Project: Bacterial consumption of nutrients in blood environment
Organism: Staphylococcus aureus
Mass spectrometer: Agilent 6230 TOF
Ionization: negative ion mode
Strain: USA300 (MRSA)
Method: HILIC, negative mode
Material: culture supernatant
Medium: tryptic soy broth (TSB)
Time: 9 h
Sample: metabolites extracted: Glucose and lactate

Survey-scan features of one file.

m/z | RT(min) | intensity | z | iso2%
307.101 | 3.98 | 1.7e4 | - | -
315.128 | 3.98 | 1.4e4 | - | -
354.128 | 3.98 | 8.6e3 | - | -
423.177 | 3.98 | 8.2e3 | - | -
586.279 | 3.98 | 5.4e3 | - | -
483.190 | 4.00 | 6.8e3 | - | -
225.060 | 4.02 | 4.6e4 | 1 | -
309.110 | 4.02 | 2.0e4 | - | -
465.231 | 4.02 | 1.2e4 | - | -
247.094 | 4.02 | 9.6e3 | - | -
275.093 | 4.02 | 8.6e3 | - | -
288.064 | 4.02 | 7.7e3 | - | -
317.100 | 4.02 | 7.2e3 | - | -
443.218 | 4.02 | 6.4e3 | - | -
288.113 | 4.02 | 6.2e3 | - | -
598.515 | 4.03 | 1.2e4 | - | -
481.256 | 4.03 | 9.3e3 | - | -
502.232 | 4.03 | 6.9e3 | - | -
508.242 | 4.03 | 5.8e3 | - | -
347.121 | 4.03 | 5.6e3 | - | -
368.160 | 4.05 | 1.3e4 | - | -
422.189 | 4.05 | 1.1e4 | - | -
383.149 | 4.05 | 6.5e3 | - | -
385.160 | 4.05 | 6.1e3 | - | -
450.142 | 4.07 | 1.7e4 | - | -
511.130 | 4.07 | 1.2e4 | - | -
344.047 | 4.07 | 1.0e4 | - | -
468.207 | 4.07 | 9.0e3 | - | -
243.058 | 4.07 | 8.7e3 | - | -
487.218 | 4.07 | 7.6e3 | - | -
495.300 | 4.08 | 2.9e4 | - | -
475.153 | 4.08 | 2.4e4 | - | -
305.084 | 4.08 | 2.4e4 | 1 | -
287.114 | 4.08 | 2.1e4 | - | -
415.209 | 4.08 | 2.0e4 | - | -
475.256 | 4.08 | 1.9e4 | - | -
497.298 | 4.08 | 1.3e4 | - | -
773.244 | 4.08 | 1.1e4 | 1 | -
521.186 | 4.08 | 1.0e4 | - | -
477.243 | 4.08 | 1.0e4 | - | -
500.193 | 4.08 | 9.6e3 | - | -
452.142 | 4.08 | 8.5e3 | - | -
573.307 | 4.08 | 7.9e3 | - | -
795.224 | 4.08 | 7.3e3 | - | -
397.027 | 4.08 | 6.1e3 | - | -
1037.996 | 4.08 | 5.9e3 | - | -
241.092 | 4.10 | 1.9e4 | - | -
451.231 | 4.10 | 1.3e4 | - | -
271.079 | 4.10 | 1.1e4 | - | -
273.141 | 4.10 | 8.2e3 | - | -
272.073 | 4.10 | 7.4e3 | - | -
235.036 | 4.10 | 6.5e3 | - | -
576.319 | 4.10 | 6.3e3 | - | -
345.181 | 4.10 | 5.9e3 | - | -
355.090 | 4.12 | 3.7e4 | - | -
292.149 | 4.12 | 3.7e4 | - | -
337.155 | 4.12 | 2.6e4 | - | -
334.152 | 4.12 | 2.5e4 | - | -
384.160 | 4.12 | 2.0e4 | - | -
315.131 | 4.12 | 1.7e4 | - | -
436.234 | 4.12 | 1.5e4 | - | -
466.152 | 4.12 | 9.0e3 | - | -
157.009 | 4.12 | 7.3e3 | - | -
566.279 | 4.12 | 5.8e3 | - | -
244.040 | 4.12 | 5.5e3 | - | -
331.152 | 4.13 | 1.5e4 | - | -
421.189 | 4.13 | 1.4e4 | - | -
303.148 | 4.13 | 1.3e4 | - | -
175.981 | 4.13 | 1.2e4 | - | -
511.266 | 4.13 | 1.2e4 | - | -
264.933 | 4.13 | 9.5e3 | - | -
476.158 | 4.13 | 7.6e3 | - | -
536.277 | 4.13 | 7.5e3 | - | -
533.235 | 4.13 | 5.8e3 | - | -
478.218 | 4.13 | 5.6e3 | - | -
468.272 | 4.13 | 5.6e3 | - | -
406.195 | 4.15 | 1.5e4 | - | -
427.213 | 4.15 | 8.8e3 | - | -
435.045 | 4.15 | 6.5e3 | - | -
599.526 | 4.17 | 2.3e4 | 1 | -
162.022 | 4.17 | 1.6e4 | - | -
182.036 | 4.17 | 9.2e3 | - | -
174.985 | 4.17 | 5.9e3 | - | -
559.238 | 4.17 | 5.6e3 | - | -
197.998 | 4.18 | 2.9e4 | - | -
165.021 | 4.18 | 1.9e4 | - | -
140.985 | 4.18 | 1.8e4 | - | -
403.177 | 4.18 | 9.3e3 | - | -
487.227 | 4.18 | 8.9e3 | - | -
276.018 | 4.18 | 8.4e3 | - | -
512.274 | 4.18 | 7.2e3 | - | -
445.075 | 4.18 | 7.2e3 | - | -
361.149 | 4.18 | 6.3e3 | - | -
173.054 | 4.18 | 6.2e3 | - | -
601.247 | 4.18 | 5.5e3 | - | -
362.144 | 4.18 | 5.2e3 | - | -
571.496 | 4.20 | 4.4e4 | 1 | -
119.035 | 4.20 | 3.5e4 | - | -
329.146 | 4.20 | 3.4e4 | - | -
417.122 | 4.20 | 1.5e4 | - | -
602.289 | 4.20 | 1.4e4 | - | -
419.198 | 4.20 | 1.3e4 | - | -
450.250 | 4.20 | 1.2e4 | - | -
199.996 | 4.20 | 1.0e4 | - | -
576.326 | 4.20 | 7.7e3 | - | -
375.088 | 4.20 | 7.0e3 | - | -
448.227 | 4.22 | 4.1e4 | - | -
488.233 | 4.22 | 3.7e4 | - | -
353.148 | 4.22 | 3.2e4 | - | -
507.246 | 4.22 | 2.0e4 | 1 | -
541.254 | 4.22 | 1.7e4 | - | -
166.017 | 4.22 | 1.7e4 | - | -
261.084 | 4.22 | 1.6e4 | - | -
139.013 | 4.22 | 1.3e4 | - | -
65.999 | 4.22 | 1.0e4 | - | -
269.061 | 4.22 | 9.4e3 | - | -
290.124 | 4.22 | 9.1e3 | - | -
601.527 | 4.22 | 8.6e3 | - | -
423.186 | 4.22 | 8.3e3 | - | -
211.030 | 4.22 | 6.8e3 | - | -
177.064 | 4.22 | 6.8e3 | - | -
226.068 | 4.22 | 6.6e3 | - | -
654.309 | 4.22 | 6.0e3 | - | -
116.927 | 4.23 | 3.3e4 | - | -
388.199 | 4.23 | 2.4e4 | - | -
390.146 | 4.23 | 1.9e4 | - | -
360.176 | 4.23 | 1.4e4 | - | -
275.098 | 4.23 | 1.2e4 | - | -
346.150 | 4.23 | 7.9e3 | - | -
656.301 | 4.23 | 6.3e3 | - | -
408.186 | 4.25 | 4.5e4 | - | -
455.102 | 4.25 | 3.3e4 | - | -
413.192 | 4.25 | 1.5e4 | - | -
402.216 | 4.25 | 1.3e4 | - | -
496.298 | 4.25 | 1.2e4 | - | -
248.048 | 4.25 | 9.2e3 | - | -
210.071 | 4.25 | 9.1e3 | - | -
538.223 | 4.25 | 8.4e3 | - | -
383.162 | 4.25 | 8.1e3 | - | -
449.249 | 4.27 | 4.6e4 | - | -
130.956 | 4.27 | 4.2e4 | - | -
485.256 | 4.27 | 3.7e4 | - | -
351.185 | 4.27 | 3.4e4 | - | -
206.055 | 4.27 | 3.3e4 | 1 | -
471.274 | 4.27 | 3.1e4 | 1 | -
387.118 | 4.27 | 2.5e4 | - | -
119.946 | 4.27 | 2.0e4 | - | -
357.114 | 4.27 | 1.6e4 | - | -
486.244 | 4.27 | 1.4e4 | - | -
534.293 | 4.27 | 1.0e4 | - | -
863.434 | 4.27 | 9.8e3 | - | -
252.111 | 4.27 | 9.4e3 | - | -
483.198 | 4.27 | 9.3e3 | - | -
510.243 | 4.27 | 9.2e3 | - | -
594.290 | 4.27 | 9.1e3 | 1 | -
542.302 | 4.27 | 8.8e3 | - | -
519.218 | 4.27 | 8.7e3 | - | -
746.407 | 4.27 | 8.5e3 | - | -
468.213 | 4.27 | 8.5e3 | - | -
128.034 | 4.27 | 8.2e3 | - | -
736.454 | 4.27 | 7.5e3 | - | -
333.148 | 4.27 | 7.5e3 | - | -
446.188 | 4.27 | 7.3e3 | - | -
588.321 | 4.27 | 7.3e3 | - | -
592.293 | 4.27 | 7.1e3 | - | -
437.043 | 4.27 | 6.6e3 | - | -
503.256 | 4.27 | 6.6e3 | - | -
172.941 | 4.27 | 6.4e3 | - | -
174.987 | 4.27 | 6.2e3 | - | -
611.295 | 4.27 | 5.6e3 | - | -
566.288 | 4.27 | 5.4e3 | - | -
263.996 | 4.28 | 2.5e4 | - | -
164.070 | 4.28 | 1.9e4 | - | -
466.141 | 4.28 | 1.8e4 | - | -
146.964 | 4.28 | 1.6e4 | - | -
298.104 | 4.28 | 1.2e4 | - | -
711.331 | 4.28 | 1.0e4 | - | -
491.253 | 4.28 | 9.9e3 | - | -
530.235 | 4.28 | 8.5e3 | - | -
515.231 | 4.28 | 8.3e3 | - | -
468.137 | 4.28 | 7.5e3 | - | -
737.451 | 4.28 | 6.9e3 | - | -
608.294 | 4.28 | 5.7e3 | - | -
154.035 | 4.28 | 5.6e3 | - | -
560.284 | 4.28 | 5.4e3 | - | -
538.357 | 4.30 | 3.2e4 | 1 | -
210.958 | 4.30 | 2.5e4 | - | -
243.131 | 4.30 | 2.1e4 | - | -
509.248 | 4.30 | 2.0e4 | - | -
573.495 | 4.30 | 1.8e4 | 1 | -
416.166 | 4.30 | 1.6e4 | - | -
94.924 | 4.30 | 1.5e4 | - | -
547.226 | 4.30 | 1.3e4 | - | -
220.069 | 4.30 | 1.1e4 | - | -
232.942 | 4.30 | 7.5e3 | - | -
320.058 | 4.30 | 7.1e3 | - | -
268.900 | 4.30 | 6.4e3 | - | -
504.242 | 4.30 | 5.7e3 | - | -
536.268 | 4.30 | 5.7e3 | - | -
200.047 | 4.32 | 3.7e4 | - | -
208.934 | 4.32 | 3.4e4 | - | -
92.927 | 4.32 | 2.2e4 | - | -
388.190 | 4.32 | 2.0e4 | - | -
302.084 | 4.32 | 1.8e4 | - | -
513.245 | 4.32 | 1.7e4 | - | -
421.197 | 4.32 | 1.5e4 | - | -
735.451 | 4.32 | 1.4e4 | - | -
427.202 | 4.32 | 1.4e4 | - | -
320.139 | 4.32 | 1.3e4 | - | -
397.169 | 4.32 | 1.3e4 | - | -
409.183 | 4.32 | 1.2e4 | - | -
300.040 | 4.32 | 1.1e4 | - | -
197.962 | 4.32 | 1.0e4 | - | -
405.199 | 4.32 | 1.0e4 | - | -
460.174 | 4.32 | 8.0e3 | - | -
121.943 | 4.32 | 7.8e3 | - | -
605.271 | 4.32 | 7.6e3 | - | -
652.336 | 4.32 | 7.2e3 | - | -
459.317 | 4.32 | 7.0e3 | - | -
677.544 | 4.32 | 6.1e3 | - | -
589.199 | 4.32 | 5.8e3 | - | -
301.126 | 4.33 | 1.8e4 | - | -
242.035 | 4.33 | 1.6e4 | - | -
511.287 | 4.33 | 1.4e4 | - | -
303.133 | 4.33 | 1.2e4 | - | -
180.024 | 4.33 | 1.2e4 | - | -
192.939 | 4.33 | 9.5e3 | - | -
383.169 | 4.33 | 9.3e3 | - | -
299.092 | 4.33 | 9.1e3 | - | -
210.074 | 4.33 | 9.1e3 | - | -
751.438 | 4.33 | 6.1e3 | - | -
306.124 | 4.33 | 5.5e3 | - | -
178.026 | 4.35 | 3.0e4 | - | -
142.049 | 4.35 | 2.4e4 | - | -
202.044 | 4.35 | 1.3e4 | - | -
230.010 | 4.37 | 4.4e4 | 1 | -
208.970 | 4.37 | 3.8e4 | - | -
192.031 | 4.37 | 3.1e4 | - | -
467.216 | 4.37 | 2.5e4 | - | -
531.242 | 4.37 | 2.4e4 | 1 | -
315.129 | 4.37 | 2.2e4 | - | -
256.044 | 4.37 | 1.9e4 | - | -
649.512 | 4.37 | 1.5e4 | 1 | -
170.943 | 4.37 | 1.4e4 | - | -
624.304 | 4.37 | 1.1e4 | - | -
483.207 | 4.37 | 9.6e3 | - | -
496.289 | 4.37 | 9.4e3 | - | -
285.087 | 4.37 | 8.9e3 | - | -
542.289 | 4.37 | 7.9e3 | - | -
606.299 | 4.37 | 7.6e3 | - | -
548.279 | 4.37 | 7.3e3 | - | -
482.254 | 4.37 | 6.3e3 | - | -
492.222 | 4.37 | 5.9e3 | - | -
201.049 | 4.37 | 5.7e3 | - | -
591.287 | 4.37 | 5.3e3 | - | -
475.264 | 4.38 | 3.8e4 | - | -
428.189 | 4.38 | 2.4e4 | - | -
490.272 | 4.38 | 2.1e4 | - | -
271.083 | 4.38 | 2.0e4 | - | -
319.120 | 4.38 | 2.0e4 | - | -
451.233 | 4.38 | 1.9e4 | - | -
255.026 | 4.38 | 1.9e4 | - | -
407.176 | 4.38 | 1.8e4 | - | -
306.024 | 4.38 | 1.7e4 | - | -
456.212 | 4.38 | 1.5e4 | - | -
318.113 | 4.38 | 1.3e4 | - | -
248.050 | 4.38 | 1.1e4 | - | -
314.204 | 4.38 | 1.1e4 | - | -
383.163 | 4.38 | 1.1e4 | - | -
166.061 | 4.38 | 9.6e3 | - | -
217.042 | 4.38 | 9.2e3 | - | -
235.101 | 4.38 | 9.0e3 | - | -
515.239 | 4.38 | 8.7e3 | - | -
316.048 | 4.38 | 7.9e3 | - | -
431.188 | 4.38 | 6.8e3 | - | -
588.305 | 4.38 | 6.2e3 | - | -
580.281 | 4.38 | 6.0e3 | - | -
279.992 | 4.38 | 5.6e3 | - | -
289.137 | 4.40 | 4.6e4 | - | -
215.138 | 4.40 | 3.2e4 | - | -
253.112 | 4.40 | 2.7e4 | - | -
315.110 | 4.40 | 2.1e4 | - | -
351.091 | 4.40 | 1.7e4 | - | -
422.191 | 4.40 | 1.4e4 | - | -
476.260 | 4.40 | 1.4e4 | - | -
369.162 | 4.40 | 1.3e4 | - | -
486.227 | 4.40 | 1.0e4 | - | -
459.233 | 4.40 | 9.0e3 | - | -
598.285 | 4.40 | 8.7e3 | - | -
556.294 | 4.40 | 8.3e3 | - | -
597.281 | 4.40 | 7.9e3 | - | -
182.035 | 4.40 | 6.9e3 | - | -
560.295 | 4.40 | 6.6e3 | - | -
512.255 | 4.40 | 6.6e3 | - | -
232.056 | 4.40 | 6.2e3 | - | -
530.256 | 4.40 | 5.9e3 | - | -
479.260 | 4.41 | 4.3e4 | 1 | -
329.137 | 4.41 | 3.2e4 | - | -
437.229 | 4.41 | 3.1e4 | - | -
574.329 | 4.41 | 2.6e4 | 1 | -
481.242 | 4.41 | 2.1e4 | - | -
403.137 | 4.41 | 2.1e4 | - | -
219.044 | 4.41 | 2.0e4 | - | -
477.253 | 4.41 | 1.8e4 | - | -
339.165 | 4.41 | 1.8e4 | - | -
472.196 | 4.41 | 1.6e4 | - | -
331.176 | 4.41 | 1.5e4 | - | -
291.090 | 4.41 | 1.5e4 | - | -
263.105 | 4.41 | 1.4e4 | - | -
427.191 | 4.41 | 1.4e4 | - | -
311.109 | 4.41 | 1.2e4 | - | -
252.115 | 4.41 | 1.1e4 | - | -
310.107 | 4.41 | 9.5e3 | - | -
749.376 | 4.41 | 9.4e3 | - | -
440.168 | 4.41 | 8.9e3 | - | -
346.156 | 4.41 | 8.8e3 | - | -
316.044 | 4.41 | 8.4e3 | - | -
103.001 | 4.41 | 8.2e3 | - | -
411.113 | 4.41 | 7.7e3 | - | -
280.105 | 4.41 | 7.5e3 | - | -
498.295 | 4.41 | 7.4e3 | - | -
432.177 | 4.41 | 6.8e3 | - | -
600.283 | 4.41 | 6.2e3 | - | -
591.274 | 4.41 | 5.7e3 | - | -
385.153 | 4.41 | 5.6e3 | - | -
436.233 | 4.43 | 2.2e4 | - | -
287.131 | 4.43 | 2.0e4 | - | -
511.234 | 4.43 | 1.8e4 | - | -
328.180 | 4.43 | 1.7e4 | - | -
611.191 | 4.43 | 1.1e4 | - | -
501.232 | 4.43 | 1.0e4 | - | -
586.285 | 4.43 | 9.8e3 | - | -
625.297 | 4.43 | 6.8e3 | - | -
316.146 | 4.45 | 1.5e4 | - | -
290.130 | 4.45 | 1.0e4 | - | -
438.220 | 4.45 | 9.1e3 | - | -
204.971 | 4.45 | 5.5e3 | - | -
279.101 | 4.46 | 3.3e4 | - | -
443.241 | 4.46 | 2.1e4 | - | -
238.931 | 4.46 | 7.5e3 | - | -
571.264 | 4.46 | 7.3e3 | - | -
739.196 | 4.46 | 6.8e3 | - | -
111.868 | 4.46 | 6.0e3 | - | -
533.222 | 4.46 | 5.9e3 | - | -
455.242 | 4.48 | 4.4e4 | - | -
478.211 | 4.48 | 1.8e4 | - | -
451.060 | 4.48 | 1.6e4 | - | -
527.076 | 4.48 | 1.3e4 | - | -
642.287 | 4.48 | 1.0e4 | - | -
491.238 | 4.48 | 9.7e3 | - | -
575.330 | 4.48 | 9.6e3 | - | -
536.200 | 4.48 | 8.7e3 | - | -
747.234 | 4.48 | 8.6e3 | - | -
594.247 | 4.48 | 7.2e3 | - | -
587.273 | 4.48 | 6.9e3 | - | -
845.398 | 4.48 | 6.5e3 | - | -
424.168 | 4.48 | 6.3e3 | - | -
599.279 | 4.48 | 5.9e3 | - | -
449.059 | 4.50 | 2.2e4 | - | -
537.109 | 4.50 | 1.4e4 | - | -
717.214 | 4.50 | 1.3e4 | - | -
585.270 | 4.50 | 1.3e4 | - | -
473.060 | 4.50 | 1.2e4 | - | -
968.008 | 4.50 | 7.2e3 | - | -
730.338 | 4.50 | 7.1e3 | - | -
176.091 | 4.50 | 6.7e3 | - | -
316.947 | 4.50 | 5.6e3 | - | -
511.061 | 4.50 | 5.5e3 | - | -
313.088 | 4.50 | 5.5e3 | - | -
459.092 | 4.51 | 2.5e4 | 1 | 39
593.227 | 4.51 | 2.1e4 | - | -
500.190 | 4.51 | 1.6e4 | - | -
345.168 | 4.51 | 1.4e4 | - | -
519.249 | 4.51 | 9.5e3 | - | -
621.248 | 4.51 | 7.4e3 | - | -
520.249 | 4.51 | 6.7e3 | - | -
273.140 | 4.53 | 2.1e4 | - | -
387.124 | 4.53 | 2.1e4 | - | -
453.102 | 4.53 | 1.9e4 | - | -
422.128 | 4.53 | 1.6e4 | - | -
413.235 | 4.53 | 1.2e4 | - | -
954.216 | 4.53 | 1.0e4 | - | -
656.318 | 4.53 | 9.2e3 | - | -
399.208 | 4.53 | 6.7e3 | - | -
572.304 | 4.53 | 6.6e3 | - | -
385.148 | 4.53 | 6.5e3 | - | -
521.088 | 4.53 | 6.3e3 | - | -
910.252 | 4.55 | 3.0e4 | 1 | 20
601.248 | 4.55 | 1.7e4 | - | -
443.631 | 4.55 | 1.4e4 | - | -
713.217 | 4.55 | 1.4e4 | - | -
696.352 | 4.55 | 1.0e4 | - | -
1037.986 | 4.55 | 7.7e3 | - | -
502.246 | 4.55 | 7.1e3 | - | -
558.286 | 4.55 | 6.6e3 | - | -
686.340 | 4.55 | 6.3e3 | - | -
888.269 | 4.56 | 4.2e4 | 1 | 19
426.178 | 4.56 | 2.3e4 | - | -
348.165 | 4.56 | 1.9e4 | - | -
272.072 | 4.56 | 1.1e4 | - | -
